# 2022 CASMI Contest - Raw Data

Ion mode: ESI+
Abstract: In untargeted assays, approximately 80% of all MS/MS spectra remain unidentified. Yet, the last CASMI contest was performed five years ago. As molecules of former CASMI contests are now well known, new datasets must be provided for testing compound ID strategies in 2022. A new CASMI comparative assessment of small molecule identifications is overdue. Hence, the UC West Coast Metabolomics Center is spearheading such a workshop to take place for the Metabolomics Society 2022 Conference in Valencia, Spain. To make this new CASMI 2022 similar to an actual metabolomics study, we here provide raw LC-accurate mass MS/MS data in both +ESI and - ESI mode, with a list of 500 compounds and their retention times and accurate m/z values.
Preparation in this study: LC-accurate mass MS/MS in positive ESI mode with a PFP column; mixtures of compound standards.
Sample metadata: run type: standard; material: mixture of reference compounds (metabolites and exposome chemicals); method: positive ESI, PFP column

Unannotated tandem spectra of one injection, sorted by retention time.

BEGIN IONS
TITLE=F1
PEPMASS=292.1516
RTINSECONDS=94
61.0107 10
63.9979 24
79.0212 100
END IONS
